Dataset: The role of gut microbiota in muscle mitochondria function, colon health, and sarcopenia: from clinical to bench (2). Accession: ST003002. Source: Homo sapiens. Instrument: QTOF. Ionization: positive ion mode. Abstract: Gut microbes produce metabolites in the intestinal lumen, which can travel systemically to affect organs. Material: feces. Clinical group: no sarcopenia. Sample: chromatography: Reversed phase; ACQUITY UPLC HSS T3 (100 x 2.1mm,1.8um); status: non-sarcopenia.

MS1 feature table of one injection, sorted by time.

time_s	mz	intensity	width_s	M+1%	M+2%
263	553.3	5.7e2	2	-	-
263	485.3	3.6e2	3	-	-
263	245.1	3.5e2	5	-	-
263	57.1	3.4e2	6	-	-
263	729.9	1.7e3	4	-	-
263	785.9	1.0e3	2	-	-
263	639.3	6.1e2	4	-	-
263	555.8	4.8e2	2	-	-
264	262.2	1.5e3	3	-	-
265	729.9	4.3e2	2	-	-
265	751.9	1.9e3	4	21	-
265	500.0	8.6e2	4	-	-
265	501.6	6.9e2	3	-	-
265	500.3	5.6e2	5	-	-
265	148.1	3.8e2	2	-	-
265	383.2	3.1e2	3	-	-
266	808.5	6.8e2	2	-	-
266	544.3	3.1e2	3	-	-
267	339.2	1.8e3	3	22	-
267	164.1	1.6e3	3	-	-
267	773.9	1.4e3	4	23	-
267	498.2	9.6e2	3	-	-
267	377.1	7.1e2	3	-	-
267	513.3	6.7e2	4	-	-
267	136.1	4.9e2	2	-	-
267	514.6	1.1e3	4	-	-
267	515.0	9.7e2	4	-	-
267	516.3	9.3e2	3	-	-
267	513.0	9.0e2	3	-	-
267	514.3	4.9e2	2	-	-
267	1036.1	4.1e2	2	-	-
267	210.1	4.1e2	4	-	-
267	335.2	3.9e2	5	-	-
267	1033.6	3.4e2	2	-	-
268	519.3	6.2e2	2	-	-
268	355.2	5.9e2	2	-	-
268	515.3	5.7e2	4	-	-
268	516.6	5.6e2	3	-	-
268	497.3	4.3e2	2	-	-
268	1036.6	3.3e2	2	-	-
269	830.0	1.9e3	3	-	-
269	531.3	7.2e2	4	-	-
269	275.1	4.9e2	2	-	-
269	1056.1	3.4e2	3	-	-
269	529.3	1.8e3	3	-	-
269	795.4	1.7e3	4	49	-
269	795.9	1.6e3	4	24	-
269	529.6	1.4e3	4	-	-
269	527.7	1.2e3	4	-	-
269	528.0	1.1e3	3	-	-
269	531.0	1.0e3	3	-	-
269	473.3	8.7e2	2	-	-
269	530.0	6.1e2	4	-	-
269	220.1	5.2e2	2	-	-
269	711.8	4.7e2	4	-	-
269	711.4	3.6e2	2	-	-
269	536.3	3.5e2	2	-	-
270	163.1	1.6e3	6	-	-
270	236.1	7.2e2	3	-	-
270	306.3	5.8e2	3	-	-
270	528.3	5.3e2	4	-	-
270	1058.6	3.8e2	3	-	-
271	546.0	7.7e2	4	-	-
271	740.9	7.2e2	3	-	-
271	543.0	6.7e2	3	-	-
271	611.3	6.6e2	7	-	-
271	726.4	5.9e2	4	-	-
271	1080.6	5.2e2	2	-	-
271	1078.1	4.5e2	3	-	-
271	1077.6	3.5e2	3	-	-
271	724.4	3.3e2	4	-	-
271	158.0	2.8e2	8	-	-
271	544.0	1.9e3	4	-	-
271	544.3	1.6e3	4	-	-
271	542.3	1.5e3	4	-	-
271	817.4	1.4e3	4	43	-
271	817.9	1.2e3	4	-	-
271	542.7	1.1e3	4	-	-
271	544.7	7.8e2	4	-	-
271	551.0	5.4e2	2	-	-
271	726.1	5.0e2	4	-	-
271	724.8	4.5e2	4	-	-
271	263.0	4.1e2	8	-	-
271	1080.1	4.0e2	3	-	-
271	726.8	3.9e2	2	-	-
271	136.1	3.6e2	2	-	-
272	164.1	1.1e3	3	-	-
272	545.6	8.4e2	4	-	-
272	339.2	5.6e2	3	-	-
272	377.1	5.6e2	2	-	-
272	742.8	4.7e2	4	-	-
272	739.8	3.8e2	3	-	-
272	741.1	6.2e2	4	-	-
272	739.1	4.5e2	4	-	-
272	70.0	3.4e2	5	-	-
273	837.0	1.7e3	4	52	-
273	557.0	1.6e3	3	-	-
273	839.4	1.1e3	7	49	-
273	559.0	1.9e3	4	-	-
273	837.5	1.6e3	4	23	-
273	557.3	1.4e3	3	-	-
273	560.3	1.1e3	4	-	-
273	559.3	9.7e2	3	-	-
273	560.6	9.2e2	4	-	-
273	755.8	8.6e2	4	-	-
273	839.9	8.2e2	4	-	-
273	557.7	6.8e2	3	-	-
273	753.8	6.6e2	3	-	-
273	756.1	5.8e2	3	-	-
273	561.0	5.3e2	3	-	-
273	757.1	5.0e2	2	-	-
273	565.6	4.3e2	3	-	-
273	564.0	4.1e2	3	-	-
274	755.4	7.5e2	4	-	-
274	575.3	7.2e2	7	-	-
274	754.1	6.3e2	4	-	-
274	754.5	4.4e2	3	-	-
274	105.0	4.2e2	11	-	-
274	757.4	3.3e2	3	-	-
274	571.7	1.3e3	3	-	-
274	572.4	6.9e2	4	-	-
274	575.7	4.4e2	6	-	-
274	576.6	3.2e2	2	-	-
275	573.3	1.7e3	4	-	-
275	573.7	1.5e3	4	-	-
275	770.5	1.2e3	4	-	-
275	572.0	1.2e3	3	-	-
275	770.1	1.1e3	3	-	-
275	768.8	9.2e2	3	-	-
275	575.0	8.7e2	4	-	-
275	861.5	7.8e2	4	48	-
275	770.8	6.9e2	3	68	-
275	862.0	6.5e2	3	-	-
275	768.5	6.2e2	3	-	-
275	772.1	5.7e2	4	-	-
275	772.4	4.5e2	3	-	-
275	769.1	4.3e2	4	-	-
275	578.7	3.8e2	2	-	-
275	859.0	1.4e3	4	52	-
275	859.5	1.2e3	4	-	-
275	574.0	8.3e2	4	-	-
275	373.2	6.5e2	6	-	-
276	786.8	6.7e2	3	-	-
276	305.2	5.5e2	3	-	-
276	588.3	1.2e3	5	-	-
276	785.1	1.0e3	4	-	-
276	786.4	6.5e2	3	-	-
276	233.0	4.1e2	2	-	-
276	337.1	3.9e2	4	-	-
276	588.0	1.6e3	4	-	-
276	216.0	1.6e3	3	-	-
276	876.0	1.4e3	4	-	-
276	175.0	1.0e3	3	-	-
276	235.0	9.9e2	4	-	-
276	586.4	9.4e2	8	-	-
276	257.0	8.0e2	4	-	-
276	881.0	8.0e2	4	60	-
276	590.0	7.9e2	4	-	-
276	589.7	7.9e2	4	-	-
276	586.7	7.7e2	8	-	-
276	881.5	6.5e2	4	-	-
276	588.7	6.5e2	7	-	-
276	333.0	5.8e2	2	-	-
276	883.5	5.2e2	4	-	-
276	587.0	5.1e2	6	-	-
276	333.0	4.8e2	3	-	-
276	783.1	4.7e2	4	-	-
276	783.8	4.7e2	4	-	-
276	884.0	4.7e2	6	-	-
276	130.2	3.4e2	5	-	-
276	245.1	3.1e2	3	-	-
277	319.2	8.8e2	5	-	-
277	799.5	8.0e2	3	51	-
277	801.5	6.5e2	3	-	-
277	151.1	6.3e2	4	-	-
277	590.3	5.2e2	2	-	-
277	253.1	3.7e2	5	-	-
277	323.2	3.7e2	4	-	-
277	133.1	3.3e2	2	-	-
277	800.1	7.7e2	3	76	-
277	798.5	5.7e2	3	-	-
277	797.8	5.5e2	4	-	-
277	903.0	5.5e2	6	62	-
277	903.5	5.0e2	6	-	-
277	801.8	4.4e2	3	-	-
277	905.5	3.0e2	2	-	-
278	601.0	1.1e3	4	-	-
278	799.8	9.5e2	4	-	-
278	351.2	7.6e2	6	-	-
278	898.0	7.5e2	7	-	-
278	798.2	7.1e2	4	-	-
278	603.4	6.2e2	4	-	-
278	816.5	4.4e2	2	-	-
278	602.7	1.4e3	3	-	-
278	814.5	1.1e3	3	-	-
278	603.0	1.1e3	4	-	-
278	814.8	7.1e2	4	-	-
278	604.7	6.4e2	6	-	-
278	604.3	6.4e2	4	-	-
278	813.2	5.6e2	3	-	-
